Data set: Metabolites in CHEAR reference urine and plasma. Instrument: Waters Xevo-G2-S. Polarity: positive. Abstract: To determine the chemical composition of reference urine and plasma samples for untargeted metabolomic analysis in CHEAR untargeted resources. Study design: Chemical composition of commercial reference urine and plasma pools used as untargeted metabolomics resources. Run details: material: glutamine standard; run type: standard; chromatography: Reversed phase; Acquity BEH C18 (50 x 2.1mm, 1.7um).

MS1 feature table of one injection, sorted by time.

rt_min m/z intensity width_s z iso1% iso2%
1.88 557.063 3.8e2 7 - - -
1.88 396.991 2.9e2 4 - - -
1.89 301.525 1.4e3 7 - - -
1.89 275.048 1.1e3 11 - - -
1.89 175.030 8.8e2 23 - - -
1.89 195.525 7.6e2 5 - - -
1.89 144.001 4.0e2 9 - - -
1.89 1149.502 3.2e2 11 - - -
1.91 574.050 1.0e3 9 - - -
1.91 296.044 8.7e2 13 - - -
1.91 814.093 4.2e2 7 - - -
1.91 250.057 4.1e2 12 - - -
1.91 252.107 3.9e2 7 - - -
1.91 541.096 3.1e2 7 - - -
1.93 279.029 9.8e2 13 - - -
1.93 396.570 7.5e2 13 - - -
1.93 171.110 7.4e2 8 - - -
1.93 170.096 6.3e2 16 - - -
1.93 184.029 5.0e2 8 - - -
1.93 278.509 4.7e2 12 - - -
1.93 173.114 4.3e2 20 - - -
1.93 1133.571 3.9e2 9 - - -
1.93 130.970 3.8e2 6 - - -
1.93 90.521 2.9e2 10 - - -
1.93 842.103 2.7e2 9 - - -
1.94 221.055 1.2e3 11 - - -
1.94 529.589 4.5e2 7 - - -
1.94 853.100 4.1e2 13 - - -
1.94 104.107 3.4e2 7 - - -
1.94 268.068 2.0e2 9 - - -
1.96 558.306 1.3e3 8 - - -
1.96 136.113 7.4e2 5 - - -
1.96 569.071 6.0e2 7 - - -
1.96 601.105 3.1e2 8 - - -
1.96 274.002 2.8e2 10 - - -
1.98 255.014 1.3e3 21 - - -
1.98 776.172 1.0e3 6 - - -
1.98 195.521 6.5e2 8 - - -
1.98 196.511 4.1e2 18 - - -
1.98 276.050 4.1e2 8 - - -
1.98 525.133 3.4e2 6 - - -
1.98 377.045 3.3e2 27 - - -
1.98 574.030 2.9e2 11 - - -
2.00 194.121 9.1e2 22 - - -
2.00 585.051 6.0e2 8 - - -
2.00 523.100 3.9e2 8 - - -
2.00 141.058 3.9e2 19 - - -
2.00 351.987 3.7e2 9 - - -
2.02 388.040 6.4e2 18 - - -
2.02 168.081 6.1e2 16 - - -
2.02 1114.552 5.0e2 13 - - -
2.02 145.060 3.6e2 11 - - -
2.02 601.031 3.1e2 7 - - -
2.03 184.038 1.0e3 12 - - -
2.03 273.053 5.9e2 11 - - -
2.03 569.082 5.8e2 12 - - -
2.03 155.075 4.2e2 7 - - -
2.03 600.070 4.0e2 14 - - -
2.03 336.012 3.9e2 8 - - -
2.03 156.085 3.4e2 7 - - -
2.05 1133.490 6.9e2 29 - - -
2.05 390.042 6.0e2 16 - - -
2.05 255.000 5.6e2 22 - - -
2.05 547.100 4.8e2 9 - - -
2.05 271.006 4.2e2 11 - - -
2.05 327.983 4.2e2 6 - - -
2.05 372.082 4.2e2 11 - - -
2.05 269.980 4.0e2 16 - - -
2.05 1111.427 3.6e2 15 1 92 -
2.05 390.074 3.4e2 16 - - -
2.07 1133.541 1.4e3 11 - - -
2.07 1113.529 1.3e3 16 - - -
2.07 556.169 9.6e2 15 - - -
2.07 1112.601 9.1e2 15 - - -
2.07 297.615 5.1e2 16 - - -
2.07 273.024 5.0e2 13 - - -
2.07 502.117 4.6e2 8 - - -
2.07 195.546 4.4e2 16 - - -
2.07 582.087 4.3e2 8 - - -
2.07 559.274 2.9e2 12 - - -
2.08 276.039 5.8e2 15 - - -
2.08 578.207 4.8e2 5 - - -
2.08 556.035 4.8e2 13 - - -
2.08 236.934 4.5e2 5 - - -
2.08 391.081 3.9e2 14 - - -
2.10 579.248 1.1e3 31 - - -
2.12 251.053 7.4e2 13 - - -
2.12 257.006 6.6e2 6 - - -
2.12 156.967 3.9e2 9 - - -
2.12 184.966 3.4e2 5 - - -
2.12 585.070 3.2e2 12 - - -
2.12 195.030 2.6e2 9 - - -
2.12 148.981 1.8e2 9 - - -
2.14 184.036 1.1e3 6 2 27 -
2.14 102.034 6.5e2 13 - - -
2.14 157.077 5.6e2 5 - - -
2.14 296.011 3.2e2 8 - - -
2.14 1149.520 2.0e2 9 - - -
2.16 130.966 7.1e2 33 - - -
2.16 178.119 6.3e2 16 - - -
2.16 236.946 4.4e2 14 - - -
2.16 188.131 3.4e2 23 - - -
2.17 1133.512 6.5e2 5 - - -
2.17 557.186 6.2e2 15 - - -
2.17 372.072 6.1e2 9 - - -
2.17 195.525 4.5e2 12 - - -
2.17 1133.563 4.1e2 7 - - -
2.17 341.962 3.8e2 17 - - -
2.17 194.526 3.6e2 10 - - -
2.17 280.044 2.8e2 11 - - -
2.17 582.109 2.8e2 6 - - -
2.17 137.960 1.8e2 10 - - -
2.19 280.094 5.9e2 8 - - -
2.19 175.024 4.5e2 7 - - -
2.19 138.989 4.3e2 10 - - -
2.19 172.951 3.6e2 8 - - -
2.19 154.122 3.4e2 12 - - -
2.19 174.957 3.4e2 13 - - -
2.19 254.978 3.4e2 12 - - -
2.19 569.065 3.2e2 7 - - -
2.19 182.972 3.1e2 8 - - -
2.21 290.018 1.5e3 9 - - -
2.21 312.005 7.1e2 16 - - -
2.21 501.092 5.7e2 13 - - -
2.21 1113.549 5.6e2 8 - - -
2.21 141.985 5.5e2 24 - - -
2.21 254.084 4.7e2 12 - - -
2.21 118.069 3.5e2 7 - - -
2.21 238.077 3.2e2 6 - - -
2.22 252.010 4.2e2 5 - - -
2.22 303.878 3.1e2 6 - - -
2.22 172.963 2.5e2 6 - - -
2.24 135.992 3.3e2 37 - - -
2.24 574.054 3.3e2 8 - - -
2.24 391.071 3.2e2 20 - - -
2.24 301.525 3.0e2 18 - - -
2.26 111.017 7.8e2 6 - - -
2.26 194.023 4.4e2 18 - - -
2.26 297.031 2.8e2 9 - - -
2.26 188.117 2.4e2 7 - - -
2.26 177.972 1.9e2 9 - - -
2.28 501.119 1.3e3 22 - - -
2.28 578.276 1.1e3 11 1 47 -
2.28 144.001 7.7e2 13 - - -
2.28 556.147 3.4e2 6 - - -
2.28 115.052 3.4e2 13 - - -
2.28 327.976 3.2e2 15 - - -
2.28 392.819 3.1e2 7 - - -
2.28 156.087 2.9e2 9 - - -
2.28 184.966 2.7e2 10 - - -
2.30 148.974 4.7e2 11 - - -
2.30 195.530 4.7e2 20 - - -
2.30 170.072 3.5e2 11 - - -
2.30 1113.517 3.4e2 7 - - -
2.30 269.028 3.2e2 14 - - -
2.30 297.613 3.2e2 12 - - -
2.30 171.147 3.2e2 7 - - -
2.30 275.005 2.7e2 12 - - -
2.30 291.029 2.6e2 8 - - -
2.30 168.102 2.6e2 11 - - -
2.30 556.111 2.3e2 6 - - -
2.31 141.959 9.9e2 23 - - -
2.31 186.539 6.4e2 21 - - -
2.31 280.095 5.6e2 9 - - -
2.31 275.066 3.0e2 12 - - -
2.33 237.076 4.6e2 17 - - -
2.33 125.973 4.4e2 6 - - -
2.33 144.994 3.2e2 10 - - -
2.33 297.040 3.0e2 7 - - -
2.33 112.018 2.8e2 8 - - -
2.35 154.124 8.6e2 11 - - -
2.35 238.046 7.4e2 11 - - -
2.35 128.062 4.1e2 5 - - -
2.35 288.924 3.2e2 18 - - -
2.35 171.126 2.1e2 9 - - -
2.36 254.073 1.2e3 4 - - -
2.36 154.121 9.6e2 6 - - -
2.36 525.117 4.9e2 18 - - -
2.36 1113.575 4.7e2 6 - - -
2.36 138.994 4.1e2 12 - - -
2.36 173.118 3.5e2 4 - - -
2.36 139.999 2.9e2 9 - - -
2.38 296.015 5.5e2 7 - - -
2.38 238.060 3.7e2 23 - - -
2.38 186.018 3.4e2 11 - - -
2.38 194.016 2.9e2 17 - - -
2.40 194.116 1.3e3 31 - - -
2.40 178.122 9.0e2 33 - - -
2.40 1113.554 6.4e2 4 1 74 -
2.40 172.093 3.2e2 13 - - -
2.40 145.064 2.4e2 6 - - -
2.42 1111.614 6.6e2 5 - - -
2.42 312.004 6.5e2 9 - - -
2.42 556.137 4.8e2 6 - - -
2.42 174.955 3.8e2 16 - - -
2.42 327.990 3.5e2 13 - - -
2.42 547.082 3.0e2 7 - - -
2.42 306.893 2.9e2 12 - - -
2.44 556.163 8.4e2 10 - - -
2.44 172.121 7.8e2 6 - - -
